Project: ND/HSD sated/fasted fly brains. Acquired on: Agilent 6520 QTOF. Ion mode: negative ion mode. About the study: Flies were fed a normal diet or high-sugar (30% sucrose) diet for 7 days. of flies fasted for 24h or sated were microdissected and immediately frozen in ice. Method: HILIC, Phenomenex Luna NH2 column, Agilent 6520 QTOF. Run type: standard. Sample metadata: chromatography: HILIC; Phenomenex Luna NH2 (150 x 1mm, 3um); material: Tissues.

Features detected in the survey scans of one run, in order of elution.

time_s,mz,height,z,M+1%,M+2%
2089,281.247,6.4e2,-,-,-
2090,225.078,5.7e2,-,-,-
2090,132.994,5.1e2,-,-,-
2093,235.180,9.8e2,-,-,-
2093,330.989,6.7e2,-,-,-
2093,211.064,6.5e2,-,-,-
2093,354.852,6.4e2,-,-,-
2093,388.815,5.9e2,-,-,-
2094,275.107,7.3e2,-,-,-
2094,212.919,5.1e2,-,-,-
2095,312.901,8.4e2,-,-,-
2095,397.864,6.5e2,-,-,-
2095,286.101,5.4e2,-,-,-
2095,281.250,5.1e2,-,-,-
2095,174.055,5.0e2,-,-,-
2096,256.234,7.7e2,-,-,-
2096,293.176,5.5e2,-,-,-
2096,476.840,5.0e2,-,-,-
2097,262.072,5.2e2,-,-,-
2098,807.990,7.3e2,-,-,-
2098,271.081,6.6e2,-,-,-
2099,112.985,9.7e2,-,-,-
2099,534.808,7.6e2,-,-,-
2099,908.047,5.1e2,-,-,-
2100,194.932,9.1e2,-,-,-
2100,117.001,6.9e2,-,-,-
2100,339.035,6.8e2,-,-,-
2100,94.980,6.4e2,-,-,-
2101,155.060,5.5e2,-,-,-
2101,138.935,5.0e2,-,-,-
2102,272.880,7.0e2,-,-,-
2102,395.866,4.8e2,-,-,-
2103,209.069,9.4e2,-,-,-
2103,263.044,8.4e2,-,-,-
2103,1003.924,5.5e2,-,-,-
2103,315.256,4.7e2,-,-,-
2104,417.074,1.2e3,-,-,-
2105,350.106,5.5e2,-,-,-
2106,354.856,6.3e2,-,-,-
2107,174.059,6.4e2,-,-,-
2107,257.923,5.5e2,-,-,-
2107,1010.025,4.9e2,-,-,-
2108,196.904,7.5e2,-,-,-
2108,212.914,7.3e2,-,-,-
2108,233.041,6.4e2,-,-,-
2110,211.061,5.6e2,-,-,-
2110,353.857,4.7e2,-,-,-
2112,261.057,1.1e3,-,-,-
2113,235.182,1.1e3,-,-,-
2114,337.900,8.9e2,-,-,-
2114,263.039,7.5e2,-,-,-
2114,199.168,6.6e2,-,-,-
2114,233.046,6.5e2,-,-,-
2114,794.009,5.6e2,-,-,-
2114,138.017,5.5e2,-,-,-
2114,211.926,5.3e2,-,-,-
2114,350.110,5.0e2,-,-,-
2114,388.811,4.9e2,-,-,-
2115,442.866,5.3e2,-,-,-
2116,225.081,5.3e2,-,-,-
2117,271.085,5.6e2,-,-,-
2118,196.902,1.0e3,-,-,-
2118,139.007,9.6e2,-,-,-
2118,490.803,6.0e2,-,-,-
2118,330.850,4.8e2,-,-,-
2119,194.935,7.9e2,-,-,-
2119,129.091,6.2e2,-,-,-
2119,338.893,6.1e2,-,-,-
2119,138.936,5.7e2,-,-,-
2119,1062.021,5.4e2,-,-,-
2120,294.887,9.9e2,-,-,-
2120,212.917,7.8e2,-,-,-
2120,354.855,6.7e2,-,-,-
2120,272.880,6.3e2,-,-,-
2120,132.994,5.4e2,-,-,-
2121,534.808,7.6e2,-,-,-
2121,195.037,7.1e2,-,-,-
2121,371.868,5.9e2,-,-,-
2122,1030.016,1.2e3,-,-,-
2122,366.883,8.6e2,-,-,-
2122,174.061,5.6e2,-,-,-
2122,281.247,5.4e2,-,-,-
2122,241.216,5.0e2,-,-,-
2122,356.848,4.8e2,-,-,-
2123,121.029,1.0e3,-,-,-
2124,209.068,1.2e3,-,-,-
2124,325.023,7.1e2,-,-,-
2124,881.024,6.2e2,-,-,-
2124,386.818,6.0e2,-,-,-
2124,908.056,5.2e2,-,-,-
2125,185.152,5.1e2,-,-,-
2126,152.034,5.9e2,-,-,-
2126,117.000,5.9e2,-,-,-
2126,119.975,5.8e2,-,-,-
2126,395.868,5.0e2,-,-,-
2126,161.028,5.0e2,-,-,-
2128,312.985,7.9e2,-,-,-
2128,365.886,7.8e2,-,-,-
2128,351.097,6.0e2,-,-,-
2128,268.900,5.8e2,-,-,-
